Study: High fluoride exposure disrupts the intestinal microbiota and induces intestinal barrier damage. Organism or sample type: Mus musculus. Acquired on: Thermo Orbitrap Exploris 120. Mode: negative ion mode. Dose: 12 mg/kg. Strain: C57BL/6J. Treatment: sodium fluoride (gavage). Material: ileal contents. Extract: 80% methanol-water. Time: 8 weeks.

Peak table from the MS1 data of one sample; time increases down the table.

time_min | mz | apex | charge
6.22 | 132.900 | 1.8e6 | -
6.22 | 576.202 | 6.8e5 | 1
6.22 | 946.621 | 5.5e5 | -
6.23 | 609.400 | 5.5e5 | 1
6.23 | 295.227 | 1.5e6 | 1
6.23 | 100.930 | 4.6e5 | -
6.26 | 580.338 | 9.0e5 | 1
6.26 | 508.339 | 3.8e5 | 1
6.27 | 521.332 | 9.1e5 | 1
6.27 | 637.351 | 3.9e5 | -
6.27 | 988.667 | 3.5e5 | 1
6.27 | 350.269 | 1.4e6 | 1
6.28 | 558.332 | 2.4e6 | 1
6.28 | 641.294 | 1.8e6 | -
6.28 | 651.373 | 1.1e6 | 1
6.28 | 669.288 | 1.1e6 | -
6.28 | 450.194 | 5.1e5 | 1
6.29 | 368.280 | 5.8e5 | -
6.29 | 144.916 | 3.4e5 | -
6.29 | 668.286 | 2.7e6 | -
6.29 | 560.329 | 8.4e5 | 1
6.30 | 469.331 | 6.0e5 | 1
6.30 | 354.149 | 3.4e5 | -
6.30 | 371.152 | 1.3e6 | 1
6.30 | 636.348 | 1.3e6 | -
6.30 | 506.324 | 7.9e5 | 1
6.31 | 642.295 | 5.1e5 | 1
6.31 | 670.289 | 3.5e5 | -
6.32 | 100.929 | 5.6e5 | -
6.32 | 448.285 | 5.5e5 | 1
6.32 | 430.332 | 4.0e5 | 1
6.32 | 551.307 | 5.1e5 | -
6.32 | 605.294 | 4.3e5 | -
6.32 | 328.155 | 3.6e5 | 1
6.33 | 405.300 | 1.3e6 | 1
6.33 | 494.333 | 8.8e5 | 1
6.33 | 321.219 | 5.7e5 | -
6.33 | 715.248 | 4.9e5 | -
6.33 | 531.262 | 4.0e5 | 1
6.33 | 549.273 | 1.6e6 | 1
6.33 | 102.938 | 5.0e5 | -
6.34 | 424.285 | 8.5e5 | 1
6.34 | 621.400 | 5.9e5 | 1
6.35 | 524.210 | 3.7e5 | 1
6.36 | 521.332 | 1.9e6 | 1
6.36 | 511.304 | 7.5e5 | 1
6.36 | 593.262 | 6.4e5 | 1
6.36 | 100.929 | 6.3e5 | -
6.36 | 449.147 | 5.2e5 | 1
6.36 | 399.147 | 3.2e5 | -
6.37 | 420.116 | 5.5e5 | 1
6.37 | 301.217 | 4.1e5 | 1
6.37 | 671.524 | 3.8e5 | 1
6.38 | 479.337 | 4.5e5 | -
6.38 | 433.331 | 4.1e5 | 1
6.38 | 356.186 | 1.8e6 | 1
6.38 | 444.311 | 7.3e5 | 1
6.38 | 390.300 | 3.8e5 | 1
6.39 | 312.254 | 3.8e5 | -
6.40 | 389.245 | 1.5e6 | -
6.40 | 465.268 | 4.2e5 | 1
6.41 | 467.282 | 9.8e5 | 1
6.41 | 391.242 | 4.1e5 | 1
6.41 | 471.310 | 4.0e5 | 1
6.42 | 102.938 | 6.0e5 | -
6.42 | 434.272 | 4.9e5 | 1
6.42 | 426.300 | 4.4e5 | 1
6.42 | 464.314 | 2.4e6 | -
6.42 | 525.287 | 3.9e5 | -
6.42 | 565.234 | 3.6e5 | 1
6.43 | 402.231 | 9.6e5 | 1
6.43 | 382.295 | 8.5e5 | 1
6.43 | 594.377 | 8.2e5 | 1
6.43 | 613.405 | 7.8e5 | 1
6.43 | 534.197 | 3.3e5 | 1
6.43 | 739.513 | 9.7e5 | 1
6.43 | 425.363 | 8.1e5 | -
6.43 | 297.243 | 5.7e5 | 1
6.43 | 588.466 | 5.1e5 | 1
6.43 | 165.019 | 4.7e5 | -
6.43 | 431.258 | 4.3e5 | 1
6.43 | 600.514 | 4.0e5 | 1
6.44 | 396.116 | 1.2e6 | 1
6.44 | 440.055 | 7.8e5 | -
6.44 | 439.284 | 7.7e5 | 1
6.44 | 438.058 | 7.4e5 | -
6.44 | 375.147 | 7.4e5 | -
6.44 | 425.147 | 4.1e5 | 1
6.44 | 610.540 | 4.1e5 | 1
6.44 | 616.461 | 3.9e5 | 1
6.44 | 230.053 | 3.7e5 | -
6.44 | 406.144 | 3.5e5 | 1
6.44 | 611.407 | 2.6e6 | 1
6.44 | 638.363 | 7.5e5 | 1
6.44 | 862.660 | 7.4e5 | 1
6.44 | 497.276 | 5.3e5 | 1
6.44 | 557.455 | 5.0e5 | -
6.44 | 277.217 | 3.9e5 | 1
6.44 | 726.624 | 3.7e5 | 1
6.44 | 169.834 | 3.4e5 | -
